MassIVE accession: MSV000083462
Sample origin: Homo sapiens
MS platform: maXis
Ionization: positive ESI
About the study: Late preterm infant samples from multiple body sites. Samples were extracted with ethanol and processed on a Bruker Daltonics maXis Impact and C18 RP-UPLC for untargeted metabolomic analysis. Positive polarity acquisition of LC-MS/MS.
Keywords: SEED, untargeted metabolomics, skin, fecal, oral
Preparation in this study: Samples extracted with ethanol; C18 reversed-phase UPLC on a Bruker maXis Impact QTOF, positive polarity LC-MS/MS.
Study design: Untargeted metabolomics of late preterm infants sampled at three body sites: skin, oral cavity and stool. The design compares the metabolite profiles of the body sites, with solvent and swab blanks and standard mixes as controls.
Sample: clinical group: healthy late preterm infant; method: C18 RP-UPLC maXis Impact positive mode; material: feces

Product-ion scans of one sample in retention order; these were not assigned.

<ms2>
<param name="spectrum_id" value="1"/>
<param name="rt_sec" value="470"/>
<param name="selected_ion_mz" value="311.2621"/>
<peak_mz>81.0748 95.0873 105.0361 119.0844 121.1020 149.0626 218.8720 311.2639</peak_mz>
<RelativeIntensity>5 4 35 6 4 100 5 17</RelativeIntensity>
</ms2>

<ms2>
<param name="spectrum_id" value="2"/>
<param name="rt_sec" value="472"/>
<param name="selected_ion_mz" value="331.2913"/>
<peak_mz>81.0725 85.1059 93.0717 95.0877 105.0352 109.1029 123.1174 135.1188 149.0623 150.0650 239.2425 257.2508 313.2811</peak_mz>
<RelativeIntensity>8 6 4 6 15 11 7 5 100 8 6 5 7</RelativeIntensity>
</ms2>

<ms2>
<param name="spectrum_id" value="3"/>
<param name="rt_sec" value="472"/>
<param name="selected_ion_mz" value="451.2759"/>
<peak_mz>89.0612 133.0888 177.1095 205.1645 215.1502 229.1645 233.1583 239.1526 383.3410 395.2110 435.3307 449.2974 449.3295 451.2754</peak_mz>
<RelativeIntensity>5 9 3 6 3 8 6 4 5 9 6 4 7 100</RelativeIntensity>
</ms2>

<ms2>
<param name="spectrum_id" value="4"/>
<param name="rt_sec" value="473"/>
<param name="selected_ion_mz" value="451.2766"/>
<peak_mz>89.0617 109.1030 133.0874 205.1608 229.1644 233.1535 239.1548 383.3378 395.2096 396.2125 435.3344 449.2667 449.3340 451.2754</peak_mz>
<RelativeIntensity>10 3 11 6 5 3 5 6 7 3 4 3 5 100</RelativeIntensity>
</ms2>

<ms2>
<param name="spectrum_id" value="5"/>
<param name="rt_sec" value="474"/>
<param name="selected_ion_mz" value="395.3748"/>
<peak_mz>81.0720 95.0875 105.0717 107.0877 109.1035 131.0879 133.1040 145.1039 147.1195 157.1040 159.1200 161.1360 173.1359 395.3748</peak_mz>
<RelativeIntensity>23 26 24 22 24 28 52 100 55 21 95 20 30 65</RelativeIntensity>
</ms2>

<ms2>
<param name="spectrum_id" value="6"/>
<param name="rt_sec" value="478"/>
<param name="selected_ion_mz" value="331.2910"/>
<peak_mz>81.0729 91.0549 93.0729 95.0885 105.0361 107.0890 109.1028 145.1030 149.0622 150.0661 159.1194 239.2416 313.2798 329.2572</peak_mz>
<RelativeIntensity>13 8 10 22 30 8 15 8 100 8 8 8 8 11</RelativeIntensity>
</ms2>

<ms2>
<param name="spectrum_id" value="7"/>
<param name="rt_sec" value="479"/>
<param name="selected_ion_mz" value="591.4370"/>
<peak_mz>393.3586 411.3703 412.3738 413.3765 429.3812 430.3846 589.4402</peak_mz>
<RelativeIntensity>1 100 33 5 4 1 11</RelativeIntensity>
</ms2>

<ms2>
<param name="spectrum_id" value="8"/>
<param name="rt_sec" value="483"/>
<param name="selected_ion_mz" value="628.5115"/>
<peak_mz>85.1030 89.0616 131.0721 133.0891 177.1152 197.2283 221.1429 285.2834 415.2562 417.2912 611.4860 625.4262 626.4055 628.5075</peak_mz>
<RelativeIntensity>20 74 12 100 86 19 10 15 11 10 31 22 12 22</RelativeIntensity>
</ms2>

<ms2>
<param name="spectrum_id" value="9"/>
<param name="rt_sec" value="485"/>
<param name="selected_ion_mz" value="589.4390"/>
<peak_mz>81.0722 133.0890 393.3595 395.2122 411.3693 412.3725 413.3737 429.3853 587.3784 587.4205 589.4402</peak_mz>
<RelativeIntensity>1 1 1 1 40 9 1 1 1 1 100</RelativeIntensity>
</ms2>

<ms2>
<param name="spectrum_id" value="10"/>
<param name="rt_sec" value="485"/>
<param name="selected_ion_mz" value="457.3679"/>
<peak_mz>133.1028 149.1350 175.1501 215.1459 403.3437 417.2844 418.2872 421.3553 422.3595 437.3479 438.3529 439.3648 440.3719 455.3594</peak_mz>
<RelativeIntensity>5 6 5 5 6 65 16 51 14 17 7 18 4 100</RelativeIntensity>
</ms2>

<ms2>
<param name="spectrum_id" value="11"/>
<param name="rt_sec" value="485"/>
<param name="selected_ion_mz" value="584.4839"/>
<peak_mz>85.1027 89.0620 133.0885 177.1156 197.2295 221.1447 285.2837 329.3122 371.2385 395.2063 567.4547 568.4655 581.3544 581.4124</peak_mz>
<RelativeIntensity>17 62 100 52 13 13 13 9 15 11 19 8 9 16</RelativeIntensity>
</ms2>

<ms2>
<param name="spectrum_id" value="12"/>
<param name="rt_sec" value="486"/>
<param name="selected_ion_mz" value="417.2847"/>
<peak_mz>149.0606 289.1241 290.1271 379.3431 387.2322 397.3590 401.2514 402.2564 403.2664 413.3353 414.3332 415.2551 415.3384 417.2847</peak_mz>
<RelativeIntensity>1 3 1 1 2 1 2 2 1 1 26 1 7 100</RelativeIntensity>
</ms2>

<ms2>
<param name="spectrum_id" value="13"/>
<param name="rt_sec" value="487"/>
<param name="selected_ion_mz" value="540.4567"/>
<peak_mz>85.1038 89.0619 133.0886 177.1162 282.2805 283.1812 300.2924 327.2083 339.2268 497.2825 537.3428 537.3872 538.3519 538.3888</peak_mz>
<RelativeIntensity>18 63 100 44 18 12 12 19 13 15 11 14 13 13</RelativeIntensity>
</ms2>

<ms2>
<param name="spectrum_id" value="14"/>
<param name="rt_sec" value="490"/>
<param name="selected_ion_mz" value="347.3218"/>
<peak_mz>85.1047 89.0625 105.0345 109.0684 121.1055 123.0832 135.0843 151.0986 161.1357 165.1308 179.1462 180.1502 293.2161 294.2170</peak_mz>
<RelativeIntensity>14 26 7 6 6 71 10 9 12 6 100 9 77 12</RelativeIntensity>
</ms2>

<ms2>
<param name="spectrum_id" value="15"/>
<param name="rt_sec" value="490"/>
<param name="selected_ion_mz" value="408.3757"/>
<peak_mz>71.0873 85.1018 89.0617 90.0628 107.0727 133.0871 135.1180 151.0999 177.1156 195.1258 196.1318</peak_mz>
<RelativeIntensity>15 10 100 11 22 56 11 24 16 55 11</RelativeIntensity>
</ms2>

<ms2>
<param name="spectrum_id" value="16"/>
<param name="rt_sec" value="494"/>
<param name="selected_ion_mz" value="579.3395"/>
<peak_mz>152.9975 162.9814 180.9928 199.0035 216.9930 219.0089 235.0038 237.0556 244.9881 262.9994 264.0029 319.0635 393.1372 449.2018</peak_mz>
<RelativeIntensity>6 7 46 9 9 9 36 10 20 100 11 13 5 6</RelativeIntensity>
</ms2>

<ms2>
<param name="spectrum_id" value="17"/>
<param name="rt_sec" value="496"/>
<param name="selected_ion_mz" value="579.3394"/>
<peak_mz>152.9971 162.9820 180.9925 199.0028 216.9927 219.0090 235.0043 237.0563 244.9891 262.9993 264.0029 319.0626 375.1266 449.2013</peak_mz>
<RelativeIntensity>6 8 50 9 8 10 33 9 20 100 9 14 6 6</RelativeIntensity>
</ms2>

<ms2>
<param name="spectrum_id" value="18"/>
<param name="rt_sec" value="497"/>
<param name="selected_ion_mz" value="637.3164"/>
<peak_mz>147.1195 239.0501 295.1140 337.0288 338.0331 393.0934 394.0960 469.1249 525.1883 526.1932 581.2528 582.2560 583.2582 637.3161</peak_mz>
<RelativeIntensity>7 3 2 23 2 31 5 5 30 8 100 32 6 40</RelativeIntensity>
</ms2>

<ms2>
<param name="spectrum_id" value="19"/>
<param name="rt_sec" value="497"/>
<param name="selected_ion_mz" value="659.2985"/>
<peak_mz>337.1106 391.1704 527.1924 581.2495 582.2575 583.2574 639.3177 656.4616 657.4634 659.2995</peak_mz>
<RelativeIntensity>1 1 1 1 1 2 1 1 10 100</RelativeIntensity>
</ms2>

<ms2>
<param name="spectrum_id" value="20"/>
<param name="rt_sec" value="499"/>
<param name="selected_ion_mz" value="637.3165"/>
<peak_mz>147.1193 239.0497 295.1138 337.0295 338.0328 393.0928 394.0972 469.1256 525.1887 526.1925 581.2531 582.2558 583.2593 637.3173</peak_mz>
<RelativeIntensity>9 4 3 29 3 38 6 6 32 9 100 32 7 39</RelativeIntensity>
</ms2>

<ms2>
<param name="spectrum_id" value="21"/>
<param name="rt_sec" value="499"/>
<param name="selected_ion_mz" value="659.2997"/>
<peak_mz>133.0901 147.1194 337.0223 337.1086 349.1955 583.2662 584.2593 639.3241 640.3207 656.4605 657.4674 659.3001</peak_mz>
<RelativeIntensity>1 1 1 2 1 1 1 3 1 1 13 100</RelativeIntensity>
</ms2>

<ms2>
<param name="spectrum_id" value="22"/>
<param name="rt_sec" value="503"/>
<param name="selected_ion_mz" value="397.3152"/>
<peak_mz>81.0716 93.0732 133.1032 135.1209 145.1033 147.1190 159.1167 161.1351 171.0821 173.0993 174.1012 379.3005 380.3165 395.2993</peak_mz>
<RelativeIntensity>13 11 9 12 12 10 14 14 17 100 16 16 12 53</RelativeIntensity>
</ms2>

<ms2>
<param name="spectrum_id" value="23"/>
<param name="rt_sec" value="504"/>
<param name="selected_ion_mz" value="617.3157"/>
<peak_mz>269.1396 315.1008 389.1740 393.9751 413.9812 415.9771 455.9953 475.9987 477.9959 540.0128 558.0250 614.4348 615.4343 617.3146</peak_mz>
<RelativeIntensity>12 18 10 17 13 17 19 22 34 100 32 11 16 55</RelativeIntensity>
</ms2>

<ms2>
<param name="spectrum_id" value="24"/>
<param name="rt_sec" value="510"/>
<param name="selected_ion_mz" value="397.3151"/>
<peak_mz>81.0717 105.0720 107.0507 107.0862 109.1030 133.1025 145.1029 147.1182 157.1036 159.1185 173.0985 175.1488 267.1743 397.3157</peak_mz>
<RelativeIntensity>11 6 8 6 9 8 7 7 9 10 9 6 6 100</RelativeIntensity>
</ms2>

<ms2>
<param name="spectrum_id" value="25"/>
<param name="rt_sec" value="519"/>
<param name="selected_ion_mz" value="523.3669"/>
<peak_mz>85.1024 89.0639 315.2918 520.3970 521.3505 523.3676</peak_mz>
<RelativeIntensity>4 3 4 3 46 100</RelativeIntensity>
</ms2>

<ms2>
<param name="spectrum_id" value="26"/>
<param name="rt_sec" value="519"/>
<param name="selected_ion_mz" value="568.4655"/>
<peak_mz>102.0930 123.1187 311.2510 311.2985 312.3023 328.3236 368.3578 369.3595 370.3608 394.3705 395.3723 450.4302 565.3954 568.4651</peak_mz>
<RelativeIntensity>9 21 2 25 5 3 100 25 3 4 2 1 1 30</RelativeIntensity>
</ms2>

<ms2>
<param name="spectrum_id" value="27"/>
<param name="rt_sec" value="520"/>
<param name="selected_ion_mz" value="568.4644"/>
<peak_mz>102.0907 123.1186 124.1210 149.0617 311.2985 312.3024 328.3291 368.3572 369.3592 370.3631 394.3729 395.3700 565.4058 568.4660</peak_mz>
<RelativeIntensity>5 17 1 5 23 5 2 100 24 4 7 3 2 30</RelativeIntensity>
</ms2>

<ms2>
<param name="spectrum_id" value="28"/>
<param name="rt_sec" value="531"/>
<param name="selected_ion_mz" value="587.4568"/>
<peak_mz>209.0088 223.0253 237.0069 255.0176 257.0321 269.0298 283.2668 299.1418 300.1467 311.0779 441.3759 585.3792 585.4288 587.4572</peak_mz>
<RelativeIntensity>2 1 2 1 1 1 1 11 2 1 1 1 3 100</RelativeIntensity>
</ms2>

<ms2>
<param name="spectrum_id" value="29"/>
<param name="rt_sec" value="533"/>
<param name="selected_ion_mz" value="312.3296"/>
<peak_mz>88.0767 105.0348 149.0614 150.0640 310.3132 312.3297</peak_mz>
<RelativeIntensity>16 11 23 1 3 100</RelativeIntensity>
</ms2>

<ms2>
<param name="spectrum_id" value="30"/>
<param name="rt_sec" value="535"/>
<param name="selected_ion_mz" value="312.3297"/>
<peak_mz>88.0779 105.0346 107.0883 116.9714 135.0814 149.0611 150.0682 310.3161 312.3294</peak_mz>
<RelativeIntensity>17 21 3 3 6 80 4 6 100</RelativeIntensity>
</ms2>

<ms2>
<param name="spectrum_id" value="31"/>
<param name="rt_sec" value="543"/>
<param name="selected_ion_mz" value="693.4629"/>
<peak_mz>117.0917 175.1350 211.0957 227.1293 309.2854 389.2557 437.2170 438.2174 483.3759 505.3549 506.3616 690.4708 691.4481 693.4623</peak_mz>
<RelativeIntensity>2 3 4 1 1 3 9 2 3 12 3 2 13 100</RelativeIntensity>
</ms2>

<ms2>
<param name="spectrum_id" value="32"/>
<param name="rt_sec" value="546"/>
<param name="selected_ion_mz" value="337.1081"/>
<peak_mz>83.0869 298.3140 299.3182 335.1836 337.1082</peak_mz>
<RelativeIntensity>3 35 7 10 100</RelativeIntensity>
</ms2>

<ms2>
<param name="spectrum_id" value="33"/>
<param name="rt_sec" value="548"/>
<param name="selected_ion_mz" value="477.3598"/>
<peak_mz>109.1045 474.3574 475.3277 475.3817 477.3604</peak_mz>
<RelativeIntensity>6 5 6 6 100</RelativeIntensity>
</ms2>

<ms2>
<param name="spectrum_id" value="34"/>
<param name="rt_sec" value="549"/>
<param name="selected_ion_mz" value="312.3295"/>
<peak_mz>74.0616 88.0778 100.0758 102.0934 105.0338 116.1083 130.1223 144.1414 149.0614 150.0666 186.1835 228.2326 256.2687 312.3292</peak_mz>
<RelativeIntensity>2 4 1 6 5 3 1 2 13 1 1 1 1 100</RelativeIntensity>
</ms2>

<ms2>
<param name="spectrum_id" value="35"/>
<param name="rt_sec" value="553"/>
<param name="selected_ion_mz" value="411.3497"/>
<peak_mz>81.0727 121.0990 131.0849 149.1337 161.1351 175.1144 379.3467 397.3495 411.3493</peak_mz>
<RelativeIntensity>2 2 2 2 2 3 2 1 100</RelativeIntensity>
</ms2>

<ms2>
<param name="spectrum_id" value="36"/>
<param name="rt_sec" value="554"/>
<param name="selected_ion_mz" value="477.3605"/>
<peak_mz>475.3669 477.3597</peak_mz>
<RelativeIntensity>1 100</RelativeIntensity>
</ms2>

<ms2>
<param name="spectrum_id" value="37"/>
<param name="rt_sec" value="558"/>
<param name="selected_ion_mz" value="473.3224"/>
<peak_mz>133.1036 249.0685 250.0729 305.0555 305.1333 306.1367 307.1347 361.1961 362.1989 363.1947 417.2578 418.2600 471.3438 473.3242</peak_mz>
<RelativeIntensity>1 13 3 1 43 7 1 100 25 2 20 4 2 4</RelativeIntensity>
</ms2>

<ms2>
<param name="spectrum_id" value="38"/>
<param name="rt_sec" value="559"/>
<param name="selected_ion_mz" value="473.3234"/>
<peak_mz>106.0510 249.0697 250.0688 305.1321 306.1339 361.1960 362.2007 363.1998 417.2585 418.2684 419.2764 471.3382</peak_mz>
<RelativeIntensity>2 21 2 46 11 100 24 3 29 9 2 2</RelativeIntensity>
</ms2>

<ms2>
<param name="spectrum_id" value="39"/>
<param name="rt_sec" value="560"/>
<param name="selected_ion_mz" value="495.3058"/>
<peak_mz>133.1022 175.0766 235.1331 492.3716 493.3568 493.3999 495.3056</peak_mz>
<RelativeIntensity>2 2 2 4 3 3 100</RelativeIntensity>
</ms2>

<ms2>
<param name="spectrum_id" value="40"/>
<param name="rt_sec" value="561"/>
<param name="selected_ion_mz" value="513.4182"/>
<peak_mz>101.0596 109.1031 119.0861 163.1134 167.1094 209.1210 261.1470 513.4165</peak_mz>
<RelativeIntensity>2 2 2 2 3 5 11 100</RelativeIntensity>
</ms2>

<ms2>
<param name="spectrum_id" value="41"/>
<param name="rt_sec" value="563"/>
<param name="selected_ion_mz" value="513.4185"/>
<peak_mz>99.0454 129.0556 163.1121 167.1058 209.1219 261.1483 283.2687 511.4117 513.4177</peak_mz>
<RelativeIntensity>3 3 3 3 3 24 3 3 100</RelativeIntensity>
</ms2>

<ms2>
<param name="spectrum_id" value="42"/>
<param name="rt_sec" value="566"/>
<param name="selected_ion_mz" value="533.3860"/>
<peak_mz>123.0419 129.0938 249.1129 275.1259 531.3852 533.3863</peak_mz>
<RelativeIntensity>1 1 2 1 8 100</RelativeIntensity>
</ms2>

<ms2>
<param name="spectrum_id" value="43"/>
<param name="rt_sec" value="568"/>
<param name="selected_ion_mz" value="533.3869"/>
<peak_mz>249.1142 531.3867 533.3861</peak_mz>
<RelativeIntensity>1 2 100</RelativeIntensity>
</ms2>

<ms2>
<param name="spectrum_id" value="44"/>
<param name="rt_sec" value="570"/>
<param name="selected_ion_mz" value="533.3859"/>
<peak_mz>109.0992 249.1119 275.1301 282.2808 319.1481 375.2104 381.8054 431.2704 531.3892 533.3867</peak_mz>
<RelativeIntensity>1 2 2 1 1 1 1 1 7 100</RelativeIntensity>
</ms2>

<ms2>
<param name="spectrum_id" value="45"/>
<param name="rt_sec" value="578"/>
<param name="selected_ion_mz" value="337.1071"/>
<peak_mz>71.0890 81.0711 85.1017 86.0594 95.0872 97.1023 335.1876 337.1085</peak_mz>
<RelativeIntensity>5 8 6 8 6 5 14 100</RelativeIntensity>
</ms2>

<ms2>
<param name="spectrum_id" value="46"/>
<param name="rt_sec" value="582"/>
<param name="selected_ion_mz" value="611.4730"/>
<peak_mz>109.1024 125.0982 135.1191 149.1328 151.1145 313.2756 314.2809 423.3662 424.3300 424.3683 425.3690 608.4567 609.3448 609.4612</peak_mz>
<RelativeIntensity>6 3 4 5 3 13 4 100 3 33 5 4 7 5</RelativeIntensity>
</ms2>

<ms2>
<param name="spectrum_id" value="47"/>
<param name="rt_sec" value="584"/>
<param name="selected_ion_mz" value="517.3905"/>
<peak_mz>149.0965 233.1167 234.1198 235.1327 251.1270 261.1491 515.3688 517.3900</peak_mz>
<RelativeIntensity>2 100 13 17 5 2 3 27</RelativeIntensity>
</ms2>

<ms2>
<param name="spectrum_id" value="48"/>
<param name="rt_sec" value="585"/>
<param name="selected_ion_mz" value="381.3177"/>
<peak_mz>145.1023 155.0856 158.0729 171.0807 173.0972 174.1008 175.1081 187.1129 213.1284 340.3596 341.3653 381.3188</peak_mz>
<RelativeIntensity>5 1 3 1 100 12 2 2 1 6 1 13</RelativeIntensity>
</ms2>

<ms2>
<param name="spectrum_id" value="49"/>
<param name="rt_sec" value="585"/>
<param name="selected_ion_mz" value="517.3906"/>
<peak_mz>163.0743 195.1386 233.1164 234.1149 235.1315 515.3697 517.3895</peak_mz>
<RelativeIntensity>5 5 100 9 42 7 29</RelativeIntensity>
</ms2>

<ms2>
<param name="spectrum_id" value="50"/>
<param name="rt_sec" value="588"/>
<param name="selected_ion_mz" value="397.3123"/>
<peak_mz>95.0855 105.0713 107.0866 119.0856 133.0656 133.1016 147.1187 149.1004 159.1181 161.1328 177.0921 187.1120 291.2342 397.3128</peak_mz>
<RelativeIntensity>12 7 6 5 9 5 8 5 10 6 9 8 13 100</RelativeIntensity>
</ms2>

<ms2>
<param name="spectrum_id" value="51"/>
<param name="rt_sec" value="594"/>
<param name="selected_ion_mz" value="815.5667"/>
<peak_mz>117.0921 157.1228 175.1334 186.1260 233.1730 339.2931 447.2923 505.3416 563.3787 621.4213 679.4634 737.5081 795.5386 815.5656</peak_mz>
<RelativeIntensity>5 3 5 4 3 2 4 3 3 4 5 3 3 100</RelativeIntensity>
</ms2>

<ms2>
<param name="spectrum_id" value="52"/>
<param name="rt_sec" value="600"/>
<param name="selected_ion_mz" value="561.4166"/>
<peak_mz>125.0935 262.2538 264.2653 265.1434 275.1274 282.2781 310.3102 327.3378 505.3387 559.4054 561.4166</peak_mz>
<RelativeIntensity>3 3 3 3 6 12 8 4 3 9 100</RelativeIntensity>
</ms2>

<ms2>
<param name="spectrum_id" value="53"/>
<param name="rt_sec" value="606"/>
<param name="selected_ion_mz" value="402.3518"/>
<peak_mz>108.0581 109.0653 136.0529 137.0604 138.0673 149.0611 149.0965 150.0681 151.0748 163.0766 177.0920 178.0970 191.1069 402.3526</peak_mz>
<RelativeIntensity>4 4 38 100 47 5 5 13 4 11 78 9 5 65</RelativeIntensity>
</ms2>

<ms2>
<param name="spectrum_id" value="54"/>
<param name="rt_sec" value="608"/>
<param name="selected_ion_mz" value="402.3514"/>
<peak_mz>108.0572 109.0654 121.0636 136.0528 137.0600 138.0673 149.0584 150.0677 151.0751 163.0757 177.0914 178.0955 191.1080 402.3520</peak_mz>
<RelativeIntensity>5 5 5 44 100 48 5 16 5 11 80 9 5 54</RelativeIntensity>
</ms2>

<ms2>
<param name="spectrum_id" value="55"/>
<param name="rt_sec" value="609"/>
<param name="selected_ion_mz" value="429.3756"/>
<peak_mz>135.0823 137.0967 149.0962 163.1114 165.0915 166.0965 167.0695 175.1137 177.0925 191.1071 205.1232 219.1393 233.1545 429.3749</peak_mz>
<RelativeIntensity>5 5 14 13 100 13 14 6 18 19 19 12 5 23</RelativeIntensity>
</ms2>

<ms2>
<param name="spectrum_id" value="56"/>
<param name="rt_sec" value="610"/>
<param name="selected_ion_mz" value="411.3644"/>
<peak_mz>81.0716 95.0861 97.1029 109.1017 119.0851 121.1011 123.1168 131.0878 135.1180 147.1163 157.1023 161.1318 409.3500 411.3652</peak_mz>
<RelativeIntensity>9 7 6 7 4 4 12 4 6 5 5 6 12 100</RelativeIntensity>
</ms2>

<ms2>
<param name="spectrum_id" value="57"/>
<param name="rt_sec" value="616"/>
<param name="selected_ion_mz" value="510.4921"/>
<peak_mz>224.2376 225.2415 236.2388 237.2415 252.2701 253.2726 254.2496 255.2528 264.2706 265.2732 266.2778 282.2800 283.2850 492.4792</peak_mz>
<RelativeIntensity>10 2 99 16 13 2 15 3 100 22 2 18 4 4</RelativeIntensity>
</ms2>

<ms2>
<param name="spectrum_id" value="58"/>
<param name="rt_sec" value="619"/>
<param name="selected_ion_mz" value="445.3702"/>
<peak_mz>83.0848 95.0869 107.0828 137.0606 139.0772 165.0555 165.0925 179.0697 180.0692 259.0358 333.1062 385.3467 389.1680 443.3372</peak_mz>
<RelativeIntensity>5 4 4 5 15 5 5 6 4 5 5 7 6 100</RelativeIntensity>
</ms2>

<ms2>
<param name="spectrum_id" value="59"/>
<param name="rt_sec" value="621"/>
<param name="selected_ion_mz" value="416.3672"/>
<peak_mz>122.0726 123.0806 135.0818 150.0681 151.0761 152.0810 163.0768 164.0843 165.0915 177.0920 191.1072 192.1106 205.1222 416.3669</peak_mz>
<RelativeIntensity>3 3 2 23 100 16 2 2 1 6 19 3 3 30</RelativeIntensity>
</ms2>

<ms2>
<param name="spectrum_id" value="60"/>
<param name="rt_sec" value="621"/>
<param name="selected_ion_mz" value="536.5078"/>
<peak_mz>236.2389 237.2413 250.2555 262.2552 263.2576 264.2668 280.2650 281.2678 282.2807 283.2802 336.8040 381.8018 426.8008 518.5040</peak_mz>
<RelativeIntensity>9 3 14 100 22 6 16 3 7 3 4 3 4 3</RelativeIntensity>
</ms2>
